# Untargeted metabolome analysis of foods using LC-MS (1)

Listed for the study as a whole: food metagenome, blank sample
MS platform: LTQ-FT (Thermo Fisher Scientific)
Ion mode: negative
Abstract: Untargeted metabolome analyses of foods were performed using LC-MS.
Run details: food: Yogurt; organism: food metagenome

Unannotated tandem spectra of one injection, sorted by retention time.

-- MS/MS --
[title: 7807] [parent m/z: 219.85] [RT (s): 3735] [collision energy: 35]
"ProductMz","Abund"
"123.051","238"
"128.942","224"
"145.138","324"
"147.007","1365"
"149.963","209"
"159.033","902"
"161.112","267"
"163.166","435"
"172.934","5302"
"173.971","296"
"175.094","1603"
"183.946","645"
"198.965","242"
"201.235","5966"
"201.899","9999"
"203.012","1017"
"205.124","558"
"208.108","496"

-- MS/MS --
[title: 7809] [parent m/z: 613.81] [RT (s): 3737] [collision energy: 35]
"ProductMz","Abund"
"287.893","2619"
"298.172","742"
"300.156","992"
"384.997","1119"
"399.419","2636"
"412.031","1136"
"439.329","1938"
"457.136","1940"
"468.114","2086"
"476.305","4104"
"481.407","2069"
"499.131","674"
"516.092","1499"
"517.312","989"
"525.230","1243"
"541.225","989"
"547.968","2065"
"553.246","3859"
"554.417","3281"
"555.042","549"
"560.831","691"
"563.802","1593"
"566.919","6576"
"568.025","3205"
"569.332","4367"
"575.416","3310"
"577.480","9999"
"578.339","1156"
"595.327","4318"
"609.893","2272"
"611.738","1849"

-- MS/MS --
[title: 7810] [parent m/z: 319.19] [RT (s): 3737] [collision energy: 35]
"ProductMz","Abund"
"207.133","334"
"241.167","1282"
"257.272","1199"
"263.084","215"
"273.085","229"
"275.028","871"
"283.180","1627"
"301.280","9999"

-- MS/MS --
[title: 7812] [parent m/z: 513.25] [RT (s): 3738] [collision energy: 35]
"ProductMz","Abund"
"327.953","350"
"351.307","9999"
"377.343","336"
"393.400","349"
"398.738","235"
"417.044","258"
"420.829","279"
"467.210","427"
"477.143","1308"
"478.163","758"
"495.354","784"
"496.390","392"

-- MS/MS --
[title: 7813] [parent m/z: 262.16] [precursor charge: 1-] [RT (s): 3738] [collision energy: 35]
"ProductMz","Abund"
"216.986","250"
"244.109","9999"

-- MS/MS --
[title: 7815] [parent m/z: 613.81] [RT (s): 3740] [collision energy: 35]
"ProductMz","Abund"
"202.928","1833"
"227.255","601"
"265.221","992"
"277.081","605"
"316.065","2032"
"325.749","914"
"372.964","1061"
"412.695","880"
"437.282","1776"
"453.108","1511"
"485.350","548"
"487.386","1117"
"493.082","2890"
"500.022","712"
"501.452","2001"
"514.993","4157"
"521.146","712"
"524.791","2019"
"532.694","489"
"540.033","1273"
"544.336","1105"
"544.952","656"
"559.822","1876"
"566.852","4953"
"568.035","5087"
"569.030","2861"
"574.939","881"
"576.830","1720"
"589.973","4170"
"595.263","1573"
"596.285","9999"

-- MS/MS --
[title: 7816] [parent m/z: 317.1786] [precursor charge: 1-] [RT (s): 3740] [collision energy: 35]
"ProductMz","Abund"
"241.218","570"
"257.281","987"
"275.057","809"
"283.200","1000"
"301.236","9999"

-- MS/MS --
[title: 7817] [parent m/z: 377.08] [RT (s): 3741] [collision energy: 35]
"ProductMz","Abund"
"132.086","1719"
"149.094","304"
"150.038","521"
"160.838","4069"
"169.008","1088"
"197.239","576"
"198.773","467"
"204.802","1412"
"234.218","742"
"235.097","364"
"238.063","890"
"243.171","895"
"262.887","491"
"281.090","1249"
"294.182","865"
"297.223","2968"
"302.982","1644"
"304.341","677"
"306.267","1080"
"308.713","543"
"310.119","1261"
"313.213","811"
"318.233","1950"
"319.337","945"
"325.300","829"
"329.287","637"
"331.013","1743"
"333.203","1503"
"334.111","586"
"335.123","729"
"338.919","638"
"341.180","2015"
"348.698","863"
"358.202","9999"
"359.182","7231"
"360.108","362"

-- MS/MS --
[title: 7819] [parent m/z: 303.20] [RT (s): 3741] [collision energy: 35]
"ProductMz","Abund"
"259.096","230"
"285.223","9999"

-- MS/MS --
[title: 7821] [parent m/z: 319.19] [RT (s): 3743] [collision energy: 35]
"ProductMz","Abund"
"207.137","427"
"241.208","1127"
"257.197","1930"
"274.946","759"
"283.201","587"
"285.211","309"
"301.229","9999"

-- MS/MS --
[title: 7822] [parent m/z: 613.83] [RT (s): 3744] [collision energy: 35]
"ProductMz","Abund"
"236.866","892"
"255.045","2055"
"292.123","1505"
"350.195","717"
"350.982","784"
"439.372","1216"
"451.396","1029"
"485.349","3401"
"493.553","1599"
"505.060","1670"
"517.161","4555"
"524.137","5297"
"525.158","2571"
"529.261","5942"
"530.997","1127"
"538.174","1328"
"545.461","782"
"549.066","3047"
"553.437","9999"
"555.385","827"
"566.801","3654"
"578.074","703"
"579.342","1051"
"580.351","568"
"595.480","8383"
"596.920","3584"
"598.283","1345"

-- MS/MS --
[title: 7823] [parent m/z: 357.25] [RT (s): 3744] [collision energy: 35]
"ProductMz","Abund"
"164.895","262"
"231.152","282"
"272.954","359"
"286.712","354"
"295.340","309"
"297.287","328"
"299.237","354"
"301.119","370"
"311.012","2522"
"312.953","316"
"314.259","787"
"315.328","367"
"320.926","1104"
"322.077","314"
"339.281","9999"
"340.179","608"
"341.327","2060"

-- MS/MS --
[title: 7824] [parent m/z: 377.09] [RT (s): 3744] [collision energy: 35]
"ProductMz","Abund"
"161.040","5971"
"179.125","4321"
"195.193","1222"
"216.208","490"
"221.046","524"
"257.059","551"
"262.746","1296"
"271.026","1738"
"275.928","944"
"297.359","1891"
"306.169","254"
"309.272","402"
"330.126","737"
"331.116","3015"
"333.196","4585"
"340.071","2488"
"341.076","9999"
"358.211","3764"
"359.246","8378"
"360.156","738"

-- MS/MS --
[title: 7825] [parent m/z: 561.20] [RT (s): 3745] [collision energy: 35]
"ProductMz","Abund"
"215.173","1666"
"220.249","3735"
"252.966","1725"
"335.198","1290"
"341.189","4108"
"349.380","1474"
"440.975","2993"
"446.973","1481"
"465.173","3742"
"471.153","1337"
"473.014","1293"
"488.805","2737"
"489.761","2497"
"501.288","1045"
"507.392","2922"
"513.337","555"
"514.248","2356"
"515.161","7948"
"515.805","2065"
"517.928","2356"
"523.056","3515"
"524.986","9999"
"537.025","1888"
"542.008","6620"
"543.047","8529"
"552.419","7709"

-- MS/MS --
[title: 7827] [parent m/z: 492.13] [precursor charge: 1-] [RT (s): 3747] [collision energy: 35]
"ProductMz","Abund"
"202.795","444"
"361.652","282"
"388.304","206"
"397.084","220"
"401.462","430"
"408.190","576"
"420.990","276"
"427.484","249"
"429.827","376"
"432.406","532"
"445.424","2539"
"446.337","1182"
"447.759","815"
"454.122","4262"
"455.384","2060"
"456.281","9999"
"460.733","456"
"469.071","419"
"473.233","374"
"474.216","934"

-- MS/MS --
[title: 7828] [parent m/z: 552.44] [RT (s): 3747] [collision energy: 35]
"ProductMz","Abund"
"162.911","463"
"202.010","2671"
"203.833","2507"
"219.839","285"
"222.103","2009"
"230.090","579"
"264.229","956"
"383.981","453"
"385.159","1125"
"426.213","1553"
"433.978","1402"
"437.704","578"
"442.111","495"
"452.138","943"
"456.252","5888"
"457.379","2381"
"460.078","495"
"462.311","1188"
"464.072","1041"
"469.109","789"
"477.463","1933"
"489.366","1209"
"492.343","1350"
"505.689","1942"
"506.944","2719"
"507.799","1691"
"508.941","720"
"511.966","4492"
"514.011","3005"
"515.402","912"
"516.398","9999"
"522.652","1649"
"534.969","3139"
"537.177","5537"
"550.061","611"

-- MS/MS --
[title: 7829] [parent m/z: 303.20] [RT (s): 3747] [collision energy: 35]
"ProductMz","Abund"
"228.938","217"
"259.009","484"
"267.068","249"
"285.208","9999"
"287.290","515"

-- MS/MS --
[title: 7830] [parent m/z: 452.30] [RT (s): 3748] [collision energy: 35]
"ProductMz","Abund"
"199.178","2285"
"200.865","1623"
"241.236","853"
"283.214","737"
"294.168","1405"
"307.671","932"
"321.237","2186"
"322.084","1573"
"334.371","854"
"360.767","798"
"363.096","509"
"364.020","1756"
"365.190","3383"
"373.378","1315"
"375.168","1455"
"376.141","565"
"378.003","2037"
"380.170","1860"
"389.436","1581"
"405.095","2683"
"405.920","739"
"408.159","1466"
"408.762","2790"
"413.498","3952"
"414.393","1769"
"415.482","9999"
"416.223","6020"
"434.058","6752"
"435.209","5458"

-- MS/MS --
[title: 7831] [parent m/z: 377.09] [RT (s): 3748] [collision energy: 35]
"ProductMz","Abund"
"137.142","1101"
"161.107","9999"
"168.987","523"
"178.864","3371"
"202.993","1100"
"225.053","391"
"257.269","3159"
"262.981","702"
"275.003","383"
"280.789","1398"
"288.952","488"
"290.008","763"
"293.829","595"
"296.184","894"
"297.352","1181"
"315.225","1533"
"322.260","539"
"329.304","893"
"331.133","7392"
"333.244","311"
"334.030","453"
"340.375","3630"
"341.317","4340"
"342.194","3010"
"343.096","3589"
"359.245","5165"

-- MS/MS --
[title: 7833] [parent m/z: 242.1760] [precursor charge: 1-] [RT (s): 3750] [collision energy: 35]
"ProductMz","Abund"
"181.122","6933"
"224.134","1028"
"225.226","9999"

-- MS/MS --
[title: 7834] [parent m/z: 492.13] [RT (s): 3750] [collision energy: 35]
"ProductMz","Abund"
"219.019","272"
"338.901","239"
"347.106","226"
"362.246","202"
"366.904","209"
"378.125","336"
"396.392","341"
"403.977","393"
"417.124","398"
"434.412","202"
"443.927","257"
"445.349","1971"
"446.435","812"
"454.351","4189"
"456.207","9999"
"463.104","416"
"473.900","608"
"474.574","380"
"482.469","611"

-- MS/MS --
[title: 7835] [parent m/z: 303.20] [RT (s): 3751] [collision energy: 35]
"ProductMz","Abund"
"259.170","374"
"285.254","9999"
"287.356","248"

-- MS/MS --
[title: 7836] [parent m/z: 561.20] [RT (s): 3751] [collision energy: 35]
"ProductMz","Abund"
"269.291","396"
"346.060","397"
"350.015","573"
"367.268","1058"
"417.119","477"
"440.898","621"
"459.191","432"
"464.203","397"
"464.972","510"
"473.287","289"
"474.173","858"
"486.986","505"
"487.958","424"
"489.037","1749"
"493.216","698"
"502.304","627"
"508.256","451"
"514.882","4545"
"515.895","1795"
"516.958","773"
"519.380","208"
"522.266","729"
"523.277","867"
"524.111","316"
"525.076","1100"
"526.078","842"
"542.961","9999"
"543.680","437"

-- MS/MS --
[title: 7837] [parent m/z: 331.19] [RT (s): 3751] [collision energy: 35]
"ProductMz","Abund"
"215.016","810"
"235.000","634"
"271.233","318"
"287.102","500"
"295.277","484"
"295.989","433"
"313.267","9999"
"315.364","388"

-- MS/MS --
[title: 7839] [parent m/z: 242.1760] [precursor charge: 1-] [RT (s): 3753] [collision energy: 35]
"ProductMz","Abund"
"181.100","8749"
"225.151","9999"

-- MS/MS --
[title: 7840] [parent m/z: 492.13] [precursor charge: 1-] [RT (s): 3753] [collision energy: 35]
"ProductMz","Abund"
"320.011","203"
"377.280","300"
"386.187","317"
"401.402","206"
"402.871","334"
"407.293","238"
"417.760","224"
"420.440","220"
"423.891","233"
"433.137","244"
"433.992","209"
"445.490","1399"
"446.297","370"
"447.248","845"
"448.220","251"
"454.253","5483"
"456.103","9999"
"457.103","617"
"463.654","244"
"473.858","683"
"475.035","472"

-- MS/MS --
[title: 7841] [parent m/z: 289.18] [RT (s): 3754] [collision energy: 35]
"ProductMz","Abund"
"254.298","232"
"271.291","9999"
"273.167","528"

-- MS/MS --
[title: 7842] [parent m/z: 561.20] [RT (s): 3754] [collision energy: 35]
"ProductMz","Abund"
"234.999","1435"
"242.221","1221"
"278.872","931"
"333.093","853"
"336.950","1365"
"398.353","898"
"411.110","1738"
"423.832","2573"
"426.088","514"
"434.956","1245"
"452.346","2018"
"464.817","8744"
"473.238","1708"
"486.518","618"
"493.926","1892"
"499.478","1363"
"501.526","1003"
"511.690","1160"
"515.041","9999"
"515.694","1687"
"517.349","790"
"525.286","3347"
"530.963","2463"
"542.317","5898"
"543.273","3684"

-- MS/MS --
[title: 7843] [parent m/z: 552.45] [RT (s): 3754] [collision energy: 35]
"ProductMz","Abund"
"221.908","1537"
"223.006","761"
"369.026","789"
"372.197","777"
"392.112","1356"
"394.315","322"
"395.271","652"
"400.275","798"
"409.983","225"
"413.116","287"
"422.030","274"
"423.986","469"
"430.224","737"
"431.362","287"
"449.823","580"
"454.453","1236"
"455.426","1048"
"456.363","4484"
"460.923","337"
"464.739","870"
"467.896","2771"
"472.548","453"
"484.419","1088"
"488.686","945"
"489.839","329"
"495.813","230"
"506.004","875"
"506.854","881"
"508.164","1031"
"511.040","942"
"513.998","4045"
"516.103","9999"
"517.274","651"
"531.558","535"
"534.048","2289"
"534.876","1215"

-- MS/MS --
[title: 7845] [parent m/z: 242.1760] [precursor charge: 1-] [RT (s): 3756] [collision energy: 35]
"ProductMz","Abund"
"181.222","8407"
"224.322","1008"
"225.146","9999"
